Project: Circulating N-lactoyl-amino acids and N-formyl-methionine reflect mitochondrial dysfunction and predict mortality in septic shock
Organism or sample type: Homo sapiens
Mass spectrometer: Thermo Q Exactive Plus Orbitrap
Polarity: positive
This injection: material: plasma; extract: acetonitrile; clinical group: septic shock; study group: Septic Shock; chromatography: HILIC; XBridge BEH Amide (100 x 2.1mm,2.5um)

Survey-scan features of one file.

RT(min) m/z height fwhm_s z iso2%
5.31 134.081 9.9e5 12 1 -
5.31 346.222 8.3e5 6 1 -
5.31 388.074 6.2e5 7 1 -
5.31 227.139 6.0e5 6 - -
5.31 267.109 5.7e5 5 - -
5.31 211.119 4.3e5 6 - -
5.31 100.076 3.2e5 15 - -
5.31 227.128 3.0e5 5 - -
5.31 432.064 2.7e5 7 - -
5.31 381.027 2.5e5 7 - -
5.31 285.118 2.0e5 9 - -
5.31 375.261 1.6e5 10 2 -
5.31 228.098 1.6e5 6 - -
5.31 208.100 1.5e5 6 - -
5.31 262.165 1.3e5 5 - -
5.31 217.068 1.1e5 6 - -
5.31 305.134 7.7e4 5 - -
5.31 549.056 6.7e4 6 - -
5.33 120.066 7.2e5 10 - -
5.33 212.999 6.0e5 7 - -
5.33 88.076 5.7e5 33 - -
5.33 245.150 4.9e5 7 1 -
5.33 195.038 3.9e5 5 - -
5.33 173.056 3.9e5 6 - -
5.33 406.116 3.2e5 5 - -
5.33 396.039 1.6e5 12 - -
5.33 216.098 1.5e5 5 - -
5.33 170.092 1.5e5 18 - -
5.33 403.010 1.5e5 5 - -
5.33 259.092 1.4e5 5 - -
5.33 317.111 1.2e5 5 - -
5.33 254.026 7.9e4 5 - -
5.33 187.144 6.4e4 7 - -
5.35 117.066 5.4e5 6 1 -
5.35 119.073 5.0e5 6 - -
5.35 162.076 4.8e5 7 - -
5.35 93.065 2.7e5 6 - -
5.35 159.076 2.6e5 6 - -
5.35 344.207 2.4e5 12 - -
5.35 226.155 2.4e5 6 - -
5.35 75.055 1.8e5 18 - -
5.35 181.008 1.8e5 5 - -
5.35 184.058 1.6e5 9 - -
5.35 247.129 1.5e5 5 - -
5.35 306.154 1.3e5 5 - -
5.35 275.074 6.8e4 9 - -
5.37 160.097 1.0e6 9 1 -
5.37 230.186 8.5e5 9 1 -
5.37 273.108 5.4e5 5 - -
5.37 378.139 3.7e5 5 - -
5.37 279.048 3.3e5 5 - -
5.37 249.037 2.4e5 5 - -
5.37 131.082 2.2e5 6 - -
5.37 407.221 2.0e5 5 - -
5.37 283.094 1.7e5 7 - -
5.37 168.066 1.6e5 5 - -
5.37 228.973 1.3e5 5 - -
5.37 396.150 1.1e5 5 - -
5.37 76.076 1.0e5 8 - -
5.37 117.102 8.6e4 7 - -
5.37 104.992 8.2e4 8 - -
5.37 132.115 7.2e4 7 - -
5.39 221.042 5.8e5 8 - -
5.39 225.047 2.5e5 5 - -
5.39 375.098 1.3e5 8 - -
5.41 203.139 7.5e5 4 - -
5.41 176.128 2.8e5 5 - -
5.41 185.999 2.7e5 5 - -
5.41 78.956 1.8e5 8 - -
5.41 298.813 1.0e5 5 - -
5.43 376.787 4.4e5 5 - -
5.43 198.053 3.0e5 6 - -
5.43 120.966 2.4e5 16 - -
5.43 204.042 2.4e5 4 - -
5.43 162.899 2.3e5 6 - -
5.43 378.786 1.5e5 5 - -
5.45 314.787 8.3e5 8 - -
5.45 182.058 6.0e5 7 - -
5.45 412.764 3.4e5 6 - -
5.45 242.079 2.8e5 6 - -
5.45 268.142 2.2e5 7 - -
5.45 191.982 1.8e5 6 - -
5.45 414.761 1.6e5 5 - -
5.45 158.040 1.4e5 13 - -
5.45 476.763 1.2e5 6 - -
5.45 157.046 9.3e4 13 - -
5.47 330.818 1.1e6 16 - -
5.47 267.110 1.1e6 13 1 -
5.47 472.785 6.8e5 15 - -
5.47 630.780 4.0e5 15 - -
5.47 279.110 3.5e5 13 - -
5.47 214.084 3.4e5 6 - -
5.47 570.761 3.1e5 6 - -
5.47 668.736 3.1e5 14 - -
5.47 474.783 2.9e5 7 - -
5.47 608.717 2.9e5 6 - -
5.47 474.764 2.4e5 7 - -
5.47 766.714 2.3e5 14 - -
5.47 365.087 1.9e5 12 - -
5.47 510.741 1.8e5 5 - -
5.47 572.779 1.4e5 12 - -
5.47 169.961 1.4e5 13 - -
5.47 572.741 1.4e5 5 - -
5.47 263.002 1.4e5 8 - -
5.47 212.956 1.4e5 13 - -
5.47 308.849 1.3e5 12 - -
5.47 688.721 1.3e5 9 - -
5.47 534.804 1.2e5 15 - -
5.49 764.737 1.1e6 8 1 63
5.49 334.873 1.0e6 14 - -
5.49 180.871 1.0e6 16 - -
5.49 530.827 9.3e5 12 - -
5.49 486.837 8.7e5 13 - -
5.49 532.845 8.1e5 8 - -
5.49 374.809 7.4e5 15 - -
5.49 862.714 6.8e5 8 - -
5.49 194.905 6.2e5 14 - -
5.49 414.897 6.0e5 9 - -
5.49 630.823 5.9e5 6 - -
5.49 822.778 5.7e5 7 - -
5.49 230.079 5.6e5 6 - -
5.49 584.814 5.3e5 12 - -
5.49 276.850 5.2e5 15 - -
5.49 864.712 4.9e5 7 - -
5.49 532.825 4.8e5 8 - -
5.49 428.795 4.6e5 7 - -
5.49 960.691 4.1e5 7 - -
5.49 630.802 4.1e5 10 - -
5.49 488.835 4.0e5 12 - -
5.49 388.860 3.9e5 12 - -
5.49 512.874 3.1e5 8 - -
5.49 376.825 3.1e5 9 - -
5.49 294.879 3.1e5 14 - -
5.49 336.871 3.1e5 14 - -
5.49 804.671 2.9e5 10 - -
5.49 256.982 2.9e5 9 - -
5.49 736.715 2.9e5 3 - -
5.49 532.806 2.8e5 15 - -
5.49 768.715 2.7e5 6 - -
5.49 586.812 2.7e5 12 - -
5.49 610.850 2.7e5 7 - -
5.49 138.932 2.6e5 5 - -
5.49 356.855 2.5e5 8 - -
5.49 670.737 2.4e5 8 - -
5.49 376.806 2.4e5 17 - -
5.49 114.893 2.2e5 17 - -
5.49 728.799 2.2e5 6 - -
5.49 320.876 2.2e5 9 - -
5.49 632.782 2.0e5 14 - -
5.49 220.941 2.0e5 12 - -
5.49 610.717 2.0e5 7 - -
5.49 526.772 1.9e5 14 - -
5.49 514.832 1.8e5 8 - -
5.49 572.760 1.8e5 9 - -
5.49 624.749 1.7e5 12 - -
5.49 670.758 1.6e5 9 - -
5.49 706.694 1.6e5 12 - -
5.49 902.648 1.6e5 5 - -
5.49 708.693 1.5e5 8 - -
5.49 416.895 1.5e5 10 - -
5.49 589.744 1.5e5 7 - -
5.49 416.855 1.4e5 7 - -
5.49 612.809 1.4e5 5 - -
5.49 964.677 1.3e5 8 - -
5.49 222.899 1.3e5 9 - -
5.49 454.832 1.3e5 5 - -
5.49 639.732 1.2e5 8 - -
5.49 83.222 1.2e5 12 - -
5.49 390.858 1.2e5 10 - -
5.49 178.865 1.1e5 6 - -
5.49 618.768 9.7e4 7 - -
5.49 185.939 8.8e4 5 - -
5.49 392.967 8.6e4 5 - -
5.49 340.055 8.4e4 5 - -
5.49 242.967 6.5e4 6 - -
5.50 122.925 9.8e5 12 - -
5.50 628.802 9.1e5 13 - -
5.50 318.878 7.8e5 12 - -
5.50 434.866 6.1e5 9 - -
5.50 112.896 6.0e5 16 - -
5.50 220.901 5.8e5 12 - -
5.50 305.954 5.7e5 6 - -
5.50 403.931 5.6e5 5 - -
5.50 166.951 4.2e5 13 - -
5.50 824.777 4.1e5 7 - -
5.50 265.035 3.3e5 6 - -
5.50 474.802 2.6e5 8 - -
5.50 920.756 2.0e5 7 - -
5.50 259.093 1.9e5 7 - -
5.50 124.923 1.8e5 15 - -
5.50 236.903 1.8e5 12 - -
5.50 79.990 1.7e5 13 - -
5.50 922.753 1.7e5 8 - -
5.50 638.735 1.6e5 9 - -
5.50 110.027 9.2e4 5 - -
5.50 170.058 8.4e4 8 - -
5.52 393.957 1.1e6 6 - -
5.52 459.897 1.1e6 6 - -
5.52 295.980 1.1e6 6 - -
5.52 557.874 1.1e6 6 - -
5.52 655.851 1.0e6 6 - -
5.52 298.990 8.6e5 5 - -
5.52 396.967 8.0e5 5 - -
5.52 660.862 8.0e5 6 - -
5.52 404.866 7.7e5 6 - -
5.52 86.060 7.0e5 7 - -
5.52 224.943 6.3e5 6 - -
5.52 559.873 6.3e5 5 - -
5.52 464.905 5.8e5 6 - -
5.52 690.898 5.3e5 3 - -
5.52 221.933 4.9e5 6 - -
5.52 77.927 4.9e5 13 - -
5.52 657.852 4.9e5 5 - -
5.52 756.838 4.7e5 5 - -
5.52 589.911 4.2e5 3 - -
5.52 461.895 4.1e5 5 - -
5.52 491.934 3.6e5 3 - -
5.52 245.933 3.5e5 6 - -
5.52 502.842 3.5e5 6 - -
5.52 84.911 3.4e5 15 - -
5.52 324.918 3.3e5 6 - -
5.52 406.864 3.1e5 6 - -
5.52 366.911 2.8e5 6 - -
5.52 109.917 2.7e5 12 - -
5.52 138.933 2.7e5 12 - -
5.52 758.837 2.6e5 5 - -
5.52 600.819 2.6e5 5 - -
5.52 698.796 2.6e5 6 - -
5.52 753.828 2.4e5 6 - -
5.52 321.908 2.3e5 6 - -
5.52 796.773 2.3e5 5 - -
5.52 420.897 2.0e5 5 - -
5.52 114.055 1.9e5 10 - -
5.52 303.879 1.8e5 7 - -
5.52 695.785 1.8e5 6 - -
5.52 564.881 1.8e5 5 - -
5.52 854.814 1.6e5 5 - -
5.52 432.851 1.5e5 14 - -
5.52 504.841 1.4e5 5 - -
5.52 894.748 1.2e5 5 - -
5.52 86.909 1.2e5 17 - -
5.52 315.879 1.0e5 10 - -
5.52 121.916 8.1e4 9 - -
5.54 319.910 7.0e5 6 - -
5.54 138.919 6.6e5 19 - -
5.54 136.947 5.7e5 13 - -
5.54 729.909 4.4e5 5 - -
5.54 401.855 4.3e5 6 - -
5.54 136.993 3.3e5 9 - -
5.54 121.923 3.2e5 15 - -
5.54 437.977 2.8e5 3 - -
5.54 395.954 2.5e5 5 - -
5.54 98.926 2.5e5 15 - -
5.54 306.889 2.3e5 7 - -
5.54 94.933 2.2e5 16 - -
5.54 136.922 2.2e5 7 - -
5.54 518.874 1.9e5 5 - -
5.54 345.979 1.8e5 5 - -
5.54 172.973 1.8e5 5 - -
5.54 499.832 1.7e5 8 - -
5.54 226.941 1.7e5 6 - -
5.54 196.060 1.6e5 5 - -
5.54 362.855 1.5e5 7 - -
5.54 559.852 1.3e5 5 - -
5.54 123.920 1.3e5 12 - -
5.54 365.916 1.2e5 5 - -
5.54 180.878 9.8e4 16 - -
5.54 531.830 8.3e4 10 - -
5.54 176.953 8.0e4 13 - -
5.56 334.992 1.1e6 5 - -
5.56 171.030 1.1e6 6 - -
5.56 343.981 9.2e5 7 - -
5.56 697.873 8.2e5 6 - -
5.56 343.921 8.0e5 7 - -
5.56 435.979 7.8e5 5 - -
5.56 503.917 7.3e5 6 - -
5.56 263.955 6.6e5 7 - -
5.56 247.942 5.8e5 6 - -
5.56 601.895 5.7e5 6 - -
5.56 208.986 5.5e5 6 - -
5.56 533.956 4.7e5 5 - -
5.56 432.969 4.6e5 5 - -
5.56 631.932 4.4e5 5 - -
5.56 530.946 4.3e5 5 - -
5.56 340.000 4.0e5 5 - -
5.56 699.874 3.8e5 5 - -
5.56 441.958 3.3e5 7 - -
5.56 211.985 2.9e5 6 - -
5.56 628.922 2.8e5 5 - -
5.56 307.945 2.8e5 6 - -
5.56 726.899 2.7e5 5 - -
5.56 213.005 2.7e5 5 - -
5.56 336.990 2.4e5 5 - -
5.56 155.041 2.3e5 5 - -
5.56 795.848 2.2e5 5 - -
5.56 445.875 2.1e5 5 - -
5.56 138.934 1.9e5 7 - -
5.56 539.935 1.6e5 5 - -
5.56 639.830 1.6e5 5 - -
5.58 133.074 1.1e6 6 - -
5.58 339.058 9.3e5 6 - -
5.58 379.011 8.8e5 5 - -
5.58 443.878 6.0e5 6 - -
5.58 572.967 5.5e5 5 - -
5.58 474.990 5.4e5 5 - -
5.58 345.900 5.2e5 7 - -
5.58 541.854 3.9e5 6 - -
5.58 189.978 3.3e5 6 - -
5.58 308.984 3.0e5 6 - -
5.58 192.014 2.6e5 6 - -
5.58 405.921 2.3e5 5 - -
5.58 737.807 2.3e5 5 - -
5.58 345.919 2.1e5 5 - -
5.58 543.852 1.7e5 5 - -
5.58 407.901 1.6e5 6 - -
5.58 629.806 1.2e5 12 - -
5.60 279.051 8.8e5 6 - -
5.60 272.977 2.1e5 9 - -
5.60 132.027 1.5e5 5 - -
5.60 140.918 1.4e5 17 - -
5.60 445.856 1.2e5 5 - -
5.60 401.867 9.4e4 8 - -
5.60 115.050 7.9e4 9 - -
5.62 378.150 1.0e6 5 - -
5.62 158.056 1.4e5 6 - -
5.62 326.030 1.0e5 6 - -
5.62 434.829 7.6e4 8 - -
5.64 298.045 1.0e6 5 - -
5.64 396.022 6.4e5 5 - -
5.64 369.093 4.8e5 5 - -
5.64 118.061 4.5e5 6 - -
5.64 178.951 4.4e5 6 - -
5.64 332.817 3.9e5 17 - -
5.64 114.032 3.0e5 7 - -
5.64 309.100 2.5e5 5 - -
5.64 205.085 2.3e5 5 - -
5.64 276.928 2.2e5 5 - -
5.64 242.967 1.9e5 7 - -
5.64 201.065 1.8e5 5 - -
5.64 632.761 1.6e5 7 - -
5.64 414.762 1.4e5 6 - -
5.64 510.740 1.4e5 6 - -
5.64 806.652 1.0e5 5 - -
5.64 574.720 8.7e4 6 - -
5.64 126.022 7.0e4 6 - -
5.66 102.055 1.0e6 3 - -
5.66 232.842 7.9e5 8 - -
5.66 74.060 5.7e5 5 - -
5.66 197.975 4.0e5 6 - -
5.66 293.954 3.8e5 5 - -
5.66 412.764 3.6e5 9 - -
5.66 234.840 2.7e5 7 - -
5.66 278.830 2.4e5 9 - -
5.66 179.877 2.1e5 17 - -
5.66 476.743 2.1e5 5 - -
5.66 294.095 1.8e5 7 - -
5.66 370.754 1.6e5 6 - -
5.66 175.108 1.5e5 5 - -
5.66 136.923 1.1e5 6 - -
5.66 476.762 1.1e5 6 - -
5.68 314.787 9.3e5 7 - -
5.68 323.217 8.8e5 5 - -
5.68 222.940 6.0e5 5 - -
5.68 276.831 5.6e5 8 - -
5.68 233.933 5.0e5 6 - -
5.68 376.788 4.7e5 6 - -
5.68 392.967 3.8e5 5 - -
5.68 260.896 3.1e5 5 - -
5.68 316.785 3.0e5 7 - -
5.68 414.743 2.5e5 6 - -
5.68 76.076 1.8e5 7 - -
5.68 576.699 1.4e5 5 - -
5.68 378.786 1.3e5 8 - -
5.68 100.112 1.2e5 7 - -
5.68 207.918 1.1e5 5 - -
5.68 416.741 1.1e5 7 - -
5.68 176.128 1.1e5 6 - -
5.68 338.832 9.7e4 8 - -
5.68 128.071 8.9e4 8 - -
5.68 146.081 6.2e4 5 - -
5.70 172.166 7.0e5 6 - -
5.70 355.012 5.7e5 6 - -
5.70 163.110 4.9e5 6 - -
5.70 111.148 2.8e5 6 - -
5.70 103.039 2.8e5 5 - -
5.70 124.087 2.8e5 14 - -
5.70 160.133 2.3e5 5 - -
5.70 85.028 1.5e5 5 - -
5.72 229.155 1.1e6 7 - -
5.72 176.103 1.1e6 5 - -
5.72 144.102 1.1e6 5 - -
5.72 83.060 5.8e5 5 - -
5.72 118.086 4.6e5 7 - -
5.72 241.154 4.3e5 5 - -
5.72 72.081 9.0e4 7 - -
5.72 137.071 8.9e4 8 - -
5.74 162.899 9.3e5 4 - -
5.74 85.089 7.3e5 5 - -
5.74 125.021 6.3e5 5 - -
5.74 220.941 5.2e5 5 - -
